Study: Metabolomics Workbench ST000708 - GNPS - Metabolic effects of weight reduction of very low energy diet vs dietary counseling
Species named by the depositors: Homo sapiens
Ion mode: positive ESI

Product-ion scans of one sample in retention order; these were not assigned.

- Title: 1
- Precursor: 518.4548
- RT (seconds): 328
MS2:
518.4566 (100%)
88.1129 (30%)
431.3540 (21%)
459.2441 (2%)
419.3590 (2%)
333.2712 (1%)
$$$$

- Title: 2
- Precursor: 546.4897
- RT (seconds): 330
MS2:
100.1123 (100%)
83.0816 (5%)
$$$$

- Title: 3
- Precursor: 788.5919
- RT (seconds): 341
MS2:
730.5340 (100%)
788.5947 (93%)
184.0736 (33%)
729.5048 (7%)
605.4792 (6%)
729.4476 (4%)
770.5009 (3%)
770.6105 (3%)
770.5342 (3%)
770.5734 (3%)
730.6062 (2%)
725.5588 (2%)
605.4346 (2%)
221.1802 (2%)
$$$$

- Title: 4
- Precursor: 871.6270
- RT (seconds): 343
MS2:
756.5494 (100%)
184.0757 (76%)
811.5049 (47%)
88.1080 (37%)
811.4567 (28%)
725.5584 (27%)
812.4843 (19%)
185.0832 (9%)
$$$$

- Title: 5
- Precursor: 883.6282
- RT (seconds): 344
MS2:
883.6269 (100%)
823.5215 (18%)
100.1120 (5%)
782.5519 (4%)
720.4235 (2%)
184.0750 (2%)
606.5460 (2%)
865.6245 (2%)
823.4698 (1%)
720.3994 (1%)
604.5388 (1%)
604.5099 (1%)
734.4380 (1%)
725.5441 (1%)
866.5678 (1%)
304.0247 (1%)
606.5230 (1%)
100.1225 (1%)
865.6559 (1%)
866.5366 (1%)
317.1451 (1%)
304.0173 (1%)
$$$$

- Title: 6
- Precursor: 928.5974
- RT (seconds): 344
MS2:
651.5302 (100%)
928.5838 (25%)
911.5420 (9%)
911.5610 (6%)
911.6016 (4%)
824.5185 (3%)
341.2919 (2%)
868.5507 (2%)
910.5792 (1%)
884.5573 (1%)
868.4987 (1%)
$$$$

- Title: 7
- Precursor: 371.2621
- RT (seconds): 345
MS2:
162.9481 (100%)
362.2576 (88%)
354.3786 (66%)
264.2695 (47%)
129.0606 (46%)
355.0860 (33%)
111.0481 (31%)
101.0594 (23%)
147.0665 (21%)
241.1988 (18%)
184.0750 (16%)
71.0864 (15%)
86.1158 (11%)
162.9756 (7%)
129.0477 (7%)
81.0713 (5%)
$$$$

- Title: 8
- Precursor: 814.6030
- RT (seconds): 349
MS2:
756.5486 (100%)
814.6096 (23%)
184.0720 (14%)
796.6210 (8%)
755.4599 (4%)
631.4714 (3%)
627.5349 (2%)
$$$$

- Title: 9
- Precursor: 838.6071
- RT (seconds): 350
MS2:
780.5518 (100%)
838.6099 (26%)
184.0727 (11%)
820.6274 (5%)
780.6226 (1%)
$$$$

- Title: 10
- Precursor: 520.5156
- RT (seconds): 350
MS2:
520.5126 (100%)
264.2683 (48%)
282.2852 (12%)
502.4945 (10%)
502.5153 (7%)
252.2708 (7%)
490.5100 (2%)
184.0793 (1%)
71.0852 (1%)
$$$$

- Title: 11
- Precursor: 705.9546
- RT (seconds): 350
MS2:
184.0731 (100%)
185.0763 (30%)
186.0756 (12%)
687.5688 (5%)
124.9998 (4%)
703.3225 (3%)
86.0966 (2%)
$$$$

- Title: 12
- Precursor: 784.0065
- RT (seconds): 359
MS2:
184.0729 (100%)
185.0755 (20%)
124.9994 (3%)
186.0772 (3%)
781.0767 (2%)
782.0729 (2%)
$$$$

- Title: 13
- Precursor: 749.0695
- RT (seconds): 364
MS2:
749.0655 (100%)
547.5264 (13%)
546.5347 (10%)
719.5259 (9%)
528.5139 (8%)
679.4479 (4%)
708.4542 (2%)
546.5110 (1%)
720.0182 (1%)
657.5222 (1%)
529.5134 (1%)
86.1002 (1%)
$$$$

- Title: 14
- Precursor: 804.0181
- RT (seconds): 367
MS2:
745.4775 (100%)
621.4842 (94%)
184.0741 (13%)
599.4977 (11%)
783.5958 (7%)
146.9798 (6%)
783.5620 (4%)
782.5682 (4%)
313.2742 (3%)
804.0262 (3%)
599.5331 (3%)
489.2347 (2%)
413.2595 (2%)
802.0242 (2%)
780.5231 (2%)
86.0980 (2%)
784.5967 (1%)
779.5460 (1%)
801.9875 (1%)
623.4892 (1%)
780.5455 (1%)
780.5769 (1%)
$$$$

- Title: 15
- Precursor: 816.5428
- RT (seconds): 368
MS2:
758.5659 (100%)
184.0724 (36%)
733.5606 (22%)
804.5596 (14%)
807.5603 (7%)
808.5684 (4%)
732.5592 (4%)
806.5683 (3%)
813.9616 (3%)
809.5726 (3%)
645.4871 (2%)
633.4957 (2%)
809.5846 (2%)
757.4697 (2%)
813.9921 (2%)
745.4906 (1%)
633.4709 (1%)
805.5634 (1%)
621.4763 (1%)
757.4864 (1%)
806.6004 (1%)
769.4789 (1%)
$$$$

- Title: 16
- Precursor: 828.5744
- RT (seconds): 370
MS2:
769.4779 (100%)
645.4846 (88%)
623.5010 (9%)
825.9049 (3%)
146.9816 (3%)
$$$$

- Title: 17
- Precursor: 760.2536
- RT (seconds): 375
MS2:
184.0729 (100%)
185.0757 (45%)
186.0773 (20%)
758.1505 (10%)
124.9997 (5%)
86.0976 (2%)
$$$$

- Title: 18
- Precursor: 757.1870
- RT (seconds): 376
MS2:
184.0732 (100%)
185.0795 (5%)
$$$$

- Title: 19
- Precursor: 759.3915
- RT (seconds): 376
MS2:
184.0723 (100%)
185.0745 (40%)
757.1493 (20%)
124.9995 (11%)
184.9608 (6%)
497.3407 (5%)
184.8558 (4%)
86.0976 (4%)
496.3385 (4%)
576.5065 (3%)
503.3279 (2%)
166.0620 (2%)
$$$$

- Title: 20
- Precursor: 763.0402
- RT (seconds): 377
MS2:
759.5619 (100%)
184.0723 (91%)
185.0748 (46%)
186.0770 (34%)
187.0814 (11%)
763.0512 (6%)
496.3422 (5%)
580.5586 (4%)
$$$$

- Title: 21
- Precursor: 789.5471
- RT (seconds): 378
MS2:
789.5397 (100%)
184.0721 (32%)
783.5901 (16%)
772.5640 (15%)
757.5408 (13%)
757.5661 (11%)
478.3278 (11%)
502.3331 (11%)
661.4303 (9%)
526.3274 (8%)
783.5558 (8%)
661.4660 (6%)
772.5367 (5%)
728.4756 (4%)
664.2877 (4%)
478.3026 (3%)
782.5652 (3%)
742.5166 (3%)
222.0905 (2%)
756.5385 (2%)
185.0707 (2%)
730.4884 (2%)
$$$$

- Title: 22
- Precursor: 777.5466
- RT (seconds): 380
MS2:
777.5405 (100%)
502.3257 (16%)
478.3266 (11%)
575.5019 (8%)
649.4125 (6%)
737.4408 (2%)
605.5459 (1%)
184.0735 (1%)
637.4205 (1%)
664.2913 (1%)
649.9330 (1%)
775.0505 (1%)
490.2912 (1%)
772.5018 (1%)
443.2572 (1%)
503.3115 (1%)
640.2836 (1%)
503.3384 (1%)
649.9138 (1%)
758.5833 (1%)
521.3025 (1%)
$$$$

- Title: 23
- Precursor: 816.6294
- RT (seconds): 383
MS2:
758.5689 (100%)
184.0726 (18%)
675.5391 (1%)
$$$$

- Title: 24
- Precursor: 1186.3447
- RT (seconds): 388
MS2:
1186.3438 (100%)
806.5674 (49%)
808.5764 (28%)
784.5828 (27%)
807.5742 (20%)
780.5480 (16%)
781.5526 (13%)
804.5515 (13%)
807.5396 (11%)
623.4969 (9%)
785.5802 (9%)
782.5665 (6%)
784.6279 (6%)
758.5872 (5%)
806.6381 (5%)
830.5788 (5%)
808.5319 (5%)
830.5475 (4%)
758.5552 (4%)
747.4800 (3%)
184.0743 (3%)
856.6416 (3%)
$$$$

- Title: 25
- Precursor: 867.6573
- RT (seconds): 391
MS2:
784.5800 (100%)
809.5848 (23%)
867.6470 (18%)
184.0724 (9%)
849.6498 (3%)
849.6796 (2%)
808.5917 (1%)
782.0793 (1%)
766.5919 (1%)
$$$$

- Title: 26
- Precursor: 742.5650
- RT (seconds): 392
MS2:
742.5612 (100%)
601.5181 (68%)
184.0731 (16%)
740.1874 (1%)
$$$$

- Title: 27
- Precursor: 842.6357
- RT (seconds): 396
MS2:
784.5831 (100%)
842.6255 (41%)
184.0735 (11%)
783.5051 (3%)
759.5844 (2%)
$$$$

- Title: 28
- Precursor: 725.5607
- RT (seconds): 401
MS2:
362.2765 (100%)
361.2730 (84%)
364.2603 (63%)
584.5115 (55%)
365.2636 (50%)
707.5165 (10%)
485.2846 (8%)
266.2826 (5%)
203.1787 (5%)
484.2825 (5%)
267.2886 (4%)
280.2715 (4%)
279.2678 (4%)
583.5088 (4%)
270.2315 (4%)
269.2262 (3%)
204.1826 (3%)
723.2177 (3%)
119.0859 (2%)
$$$$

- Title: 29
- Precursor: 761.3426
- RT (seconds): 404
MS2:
184.0727 (100%)
185.0749 (40%)
759.1577 (15%)
124.9998 (7%)
497.3421 (3%)
86.0976 (3%)
496.3393 (2%)
$$$$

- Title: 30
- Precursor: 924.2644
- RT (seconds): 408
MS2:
924.2731 (100%)
355.0722 (22%)
429.0896 (18%)
371.1025 (17%)
445.1209 (12%)
341.0197 (12%)
889.2244 (8%)
889.2499 (7%)
837.6193 (6%)
786.5929 (5%)
267.0070 (4%)
281.0501 (4%)
503.1196 (4%)
223.0531 (3%)
415.0444 (3%)
651.1328 (3%)
782.5584 (2%)
836.6187 (2%)
371.0737 (2%)
864.5704 (1%)
221.0932 (1%)
837.5796 (1%)
$$$$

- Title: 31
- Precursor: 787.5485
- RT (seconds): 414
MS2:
184.0725 (100%)
185.0748 (40%)
785.0897 (22%)
124.9997 (11%)
184.9614 (6%)
525.3728 (5%)
184.8572 (4%)
86.0978 (4%)
524.3671 (4%)
604.5341 (3%)
166.0619 (2%)
$$$$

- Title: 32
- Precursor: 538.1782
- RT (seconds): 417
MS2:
283.0503 (100%)
505.1040 (81%)
281.0506 (78%)
521.1358 (58%)
417.0354 (42%)
282.0523 (40%)
328.9634 (22%)
147.0641 (20%)
343.0140 (13%)
326.9655 (9%)
149.0613 (8%)
221.0850 (8%)
415.0353 (6%)
265.0209 (5%)
207.0293 (5%)
223.0635 (4%)
223.0868 (4%)
416.0277 (4%)
222.0840 (4%)
148.0658 (4%)
327.9782 (4%)
267.0137 (4%)
$$$$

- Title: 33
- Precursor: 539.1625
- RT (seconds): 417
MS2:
539.1594 (100%)
506.1045 (36%)
284.0495 (29%)
522.1371 (28%)
283.0471 (27%)
282.0469 (21%)
281.0493 (14%)
344.0182 (10%)
418.0266 (10%)
329.9621 (9%)
328.9652 (9%)
147.0670 (6%)
343.0218 (6%)
505.1193 (6%)
418.0446 (5%)
223.0858 (5%)
222.0905 (3%)
418.0709 (3%)
327.9588 (3%)
148.0673 (3%)
417.0417 (3%)
327.9728 (2%)
$$$$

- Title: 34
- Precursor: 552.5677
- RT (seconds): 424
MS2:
534.5236 (100%)
264.2685 (82%)
516.5115 (14%)
282.2790 (13%)
252.2682 (9%)
504.5140 (4%)
270.2786 (2%)
532.8355 (1%)
$$$$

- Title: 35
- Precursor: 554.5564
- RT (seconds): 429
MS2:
536.5316 (100%)
265.2718 (37%)
266.2739 (23%)
264.2688 (21%)
518.5195 (10%)
283.2821 (5%)
253.2706 (3%)
282.2782 (3%)
284.2843 (3%)
252.2683 (3%)
534.5300 (2%)
506.5146 (2%)
254.2726 (1%)
$$$$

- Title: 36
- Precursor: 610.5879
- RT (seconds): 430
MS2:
610.5849 (100%)
575.4938 (47%)
59.0641 (15%)
593.5019 (11%)
312.2581 (9%)
339.2760 (8%)
338.2778 (7%)
369.3467 (6%)
313.2629 (5%)
311.2560 (4%)
534.5323 (3%)
283.2618 (3%)
592.5755 (2%)
264.2649 (2%)
337.2697 (2%)
337.2848 (2%)
315.2745 (2%)
311.2924 (1%)
552.5261 (1%)
255.2317 (1%)
338.2619 (1%)
573.4680 (1%)
$$$$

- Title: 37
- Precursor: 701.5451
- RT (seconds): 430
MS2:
701.5524 (100%)
506.3635 (16%)
184.0728 (15%)
345.2025 (8%)
528.3442 (7%)
699.3246 (4%)
618.5143 (4%)
334.2538 (3%)
506.3351 (2%)
334.2324 (2%)
$$$$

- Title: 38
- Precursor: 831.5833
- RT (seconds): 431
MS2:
831.5891 (100%)
772.5447 (8%)
506.3495 (7%)
528.3381 (6%)
184.0716 (5%)
773.6021 (4%)
629.5641 (3%)
689.4496 (2%)
744.5946 (2%)
772.5707 (2%)
648.5707 (2%)
829.5270 (2%)
828.9986 (2%)
814.6247 (1%)
810.6133 (1%)
786.5775 (1%)
773.6326 (1%)
185.0836 (1%)
198.0909 (1%)
629.5341 (1%)
547.3247 (1%)
$$$$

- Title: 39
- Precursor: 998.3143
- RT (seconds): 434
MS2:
371.1011 (100%)
355.0702 (96%)
429.0897 (73%)
445.1201 (69%)
963.2502 (61%)
503.1077 (37%)
341.0184 (35%)
281.0492 (32%)
519.1407 (14%)
266.9989 (11%)
223.0626 (6%)
221.0840 (5%)
415.0403 (5%)
297.0791 (5%)
207.0297 (5%)
947.2247 (4%)
295.0999 (3%)
$$$$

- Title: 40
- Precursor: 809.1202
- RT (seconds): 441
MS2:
750.5638 (100%)
184.0734 (76%)
625.5677 (64%)
749.5695 (63%)
626.5704 (30%)
749.5422 (26%)
748.5580 (24%)
784.5720 (22%)
751.5322 (21%)
750.4969 (21%)
626.5088 (18%)
624.5617 (14%)
784.6003 (12%)
807.0105 (11%)
626.5500 (11%)
624.5810 (10%)
785.6504 (10%)
185.0754 (10%)
784.6328 (9%)
627.5310 (9%)
749.4821 (8%)
650.5798 (8%)
$$$$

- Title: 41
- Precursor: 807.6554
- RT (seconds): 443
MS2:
748.5623 (100%)
624.5671 (62%)
184.0736 (5%)
$$$$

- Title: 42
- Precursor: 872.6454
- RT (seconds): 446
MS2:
872.6452 (100%)
814.6304 (13%)
184.0723 (10%)
789.6236 (6%)
813.5726 (1%)
812.5798 (1%)
813.6151 (1%)
813.5410 (1%)
788.6087 (1%)
$$$$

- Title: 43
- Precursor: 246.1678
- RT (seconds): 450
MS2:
229.1433 (100%)
211.1364 (55%)
129.0571 (48%)
246.1703 (29%)
151.0731 (27%)
101.0583 (18%)
111.0432 (13%)
147.0611 (13%)
55.0593 (12%)
101.0950 (11%)
229.1084 (10%)
169.0891 (8%)
155.1028 (8%)
157.1324 (7%)
211.1535 (7%)
193.1218 (7%)
100.0758 (6%)
83.0462 (6%)
81.0702 (4%)
83.0877 (4%)
229.1698 (2%)
123.0755 (2%)
$$$$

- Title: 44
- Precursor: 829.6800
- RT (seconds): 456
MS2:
829.6764 (100%)
184.0713 (15%)
667.6418 (11%)
649.6327 (5%)
822.6573 (3%)
666.6506 (2%)
821.6489 (1%)
823.6480 (1%)
770.4923 (1%)
646.4707 (1%)
822.6219 (1%)
811.6452 (1%)
824.6509 (1%)
821.5814 (1%)
631.6187 (1%)
$$$$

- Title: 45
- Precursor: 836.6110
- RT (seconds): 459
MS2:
777.5905 (100%)
653.5950 (67%)
777.5239 (13%)
184.0731 (10%)
776.5932 (8%)
652.5989 (6%)
631.5616 (5%)
834.0189 (3%)
$$$$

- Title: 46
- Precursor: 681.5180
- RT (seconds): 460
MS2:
664.4556 (100%)
608.3915 (30%)
552.3301 (20%)
496.2683 (16%)
495.2618 (6%)
551.3292 (4%)
607.3879 (4%)
440.2065 (3%)
439.2009 (2%)
663.4535 (1%)
383.1355 (1%)
$$$$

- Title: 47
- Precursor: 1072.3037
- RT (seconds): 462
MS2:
1072.3069 (100%)
355.0694 (14%)
371.1020 (13%)
1037.2704 (9%)
429.0858 (9%)
445.1195 (8%)
503.1046 (4%)
281.0511 (4%)
341.0161 (4%)
266.9951 (1%)
799.1824 (1%)
519.1422 (1%)
577.1086 (1%)
223.0665 (1%)
221.0791 (1%)
577.1326 (1%)
815.2092 (1%)
297.0802 (1%)
415.0288 (1%)
$$$$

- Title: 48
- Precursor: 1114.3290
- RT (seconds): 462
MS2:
1114.3313 (100%)
59.0617 (1%)
$$$$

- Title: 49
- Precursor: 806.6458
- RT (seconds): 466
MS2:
806.6345 (100%)
665.5859 (16%)
184.0725 (16%)
604.5964 (5%)
623.5039 (5%)
748.6300 (5%)
586.6033 (3%)
777.1074 (3%)
361.2737 (3%)
747.4971 (2%)
766.5417 (2%)
787.6981 (2%)
804.0157 (2%)
771.6252 (1%)
446.3440 (1%)
605.6235 (1%)
747.5151 (1%)
504.8431 (1%)
549.5008 (1%)
787.6550 (1%)
777.6179 (1%)
385.2735 (1%)
$$$$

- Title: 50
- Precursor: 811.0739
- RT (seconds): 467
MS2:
751.5770 (100%)
627.5917 (58%)
184.0722 (47%)
752.5755 (23%)
750.5933 (13%)
626.5932 (13%)
750.5603 (8%)
587.5924 (5%)
792.6830 (5%)
808.0428 (4%)
793.6597 (4%)
630.6140 (4%)
787.6663 (3%)
146.9802 (3%)
792.6397 (3%)
627.5371 (3%)
628.5999 (3%)
124.9985 (2%)
86.0970 (2%)
628.5705 (2%)
626.5498 (2%)
$$$$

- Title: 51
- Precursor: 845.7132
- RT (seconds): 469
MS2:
787.6665 (100%)
184.0715 (17%)
845.7157 (16%)
786.5493 (8%)
758.5718 (4%)
813.6735 (2%)
786.6011 (1%)
662.5588 (1%)
$$$$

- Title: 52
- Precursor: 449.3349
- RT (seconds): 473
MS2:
449.3401 (100%)
59.0637 (59%)
419.3169 (17%)
366.1714 (8%)
366.2132 (6%)
419.2994 (4%)
227.2001 (4%)
322.1623 (3%)
222.9232 (3%)
84.0820 (2%)
149.0241 (2%)
322.1939 (2%)
133.0823 (2%)
59.0876 (2%)
222.8115 (1%)
$$$$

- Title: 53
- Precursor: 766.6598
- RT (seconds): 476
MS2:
766.6505 (100%)
586.5887 (11%)
264.2595 (7%)
184.0669 (6%)
236.2391 (6%)
184.0750 (3%)
604.6091 (2%)
503.4194 (2%)
467.3217 (2%)
250.2517 (2%)
184.0879 (2%)
707.4716 (1%)
581.5096 (1%)
254.2542 (1%)
703.5708 (1%)
574.6462 (1%)
561.5266 (1%)
$$$$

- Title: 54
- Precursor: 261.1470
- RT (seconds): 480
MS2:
98.9753 (100%)
99.9740 (48%)
160.0368 (44%)
98.9888 (22%)
201.0938 (21%)
215.1382 (16%)
201.0724 (13%)
140.0021 (13%)
54.9881 (8%)
141.0025 (4%)
111.0457 (4%)
$$$$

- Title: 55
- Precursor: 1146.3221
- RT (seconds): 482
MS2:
1146.3225 (100%)
1111.2786 (14%)
355.0693 (13%)
429.0872 (12%)
371.0995 (10%)
445.1193 (10%)
503.1083 (4%)
341.0178 (4%)
281.0502 (4%)
1095.2628 (2%)
519.1389 (1%)
266.9958 (1%)
651.1412 (1%)
577.1237 (1%)
221.0812 (1%)
1142.6725 (1%)
297.0774 (1%)
$$$$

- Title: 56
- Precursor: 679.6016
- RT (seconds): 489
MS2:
369.3489 (100%)
661.5800 (89%)
679.6105 (58%)
602.5723 (57%)
546.4540 (54%)
518.4352 (46%)
381.3080 (45%)
668.6014 (45%)
406.3073 (35%)
95.0832 (23%)
381.2878 (17%)
644.5771 (15%)
59.0600 (13%)
435.3409 (12%)
384.3167 (11%)
89.1260 (5%)
$$$$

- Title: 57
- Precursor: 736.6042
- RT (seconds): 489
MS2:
577.5173 (100%)
369.3534 (60%)
603.5348 (56%)
701.5766 (42%)
439.3493 (25%)
719.5850 (21%)
683.5491 (21%)
431.2762 (20%)
437.3186 (11%)
719.6149 (11%)
603.4961 (10%)
184.0779 (9%)
719.5562 (9%)
179.0004 (9%)
463.3174 (8%)
463.3417 (8%)
701.5314 (7%)
243.2055 (6%)
125.0585 (6%)
97.0629 (5%)
701.5987 (3%)
437.3384 (3%)
$$$$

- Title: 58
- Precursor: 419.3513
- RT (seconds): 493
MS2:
107.0505 (100%)
419.3461 (89%)
149.0247 (66%)
149.0583 (60%)
384.3348 (38%)
167.0749 (24%)
71.0868 (24%)
57.0762 (11%)
293.1708 (11%)
329.1772 (9%)
336.1730 (6%)
127.1485 (5%)
141.1646 (4%)
119.0834 (3%)
121.0250 (2%)
85.1045 (1%)
$$$$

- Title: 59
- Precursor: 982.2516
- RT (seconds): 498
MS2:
982.2524 (100%)
371.1012 (14%)
355.0711 (12%)
445.1181 (11%)
429.0898 (7%)
341.0194 (4%)
281.0509 (4%)
519.1445 (2%)
503.1072 (1%)
297.0837 (1%)
267.0002 (1%)
415.0391 (1%)
223.0607 (1%)
207.0309 (1%)
595.1396 (1%)
$$$$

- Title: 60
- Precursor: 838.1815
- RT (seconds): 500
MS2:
779.6068 (100%)
778.6037 (83%)
655.6122 (54%)
654.6091 (52%)
838.1794 (11%)
$$$$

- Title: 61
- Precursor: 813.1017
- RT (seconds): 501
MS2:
794.6862 (100%)
632.6354 (51%)
795.6869 (42%)
264.2668 (33%)
184.0718 (27%)
633.6300 (14%)
614.6181 (13%)
650.6440 (4%)
265.2732 (4%)
615.6227 (4%)
616.6371 (4%)
651.6495 (3%)
282.2771 (3%)
617.6484 (3%)
252.2670 (3%)
602.6223 (2%)
603.6223 (2%)
788.6068 (1%)
795.3394 (1%)
795.7531 (1%)
368.3786 (1%)
$$$$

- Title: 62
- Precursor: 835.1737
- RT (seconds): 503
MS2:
835.1740 (100%)
776.5920 (10%)
652.5959 (5%)
805.6418 (4%)
614.6241 (3%)
633.6313 (2%)
632.6340 (2%)
615.6443 (2%)
184.0737 (1%)
392.3856 (1%)
652.5281 (1%)
615.6160 (1%)
$$$$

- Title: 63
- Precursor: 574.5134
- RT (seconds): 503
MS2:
574.5204 (100%)
221.1177 (12%)
529.4511 (9%)
529.4722 (4%)
$$$$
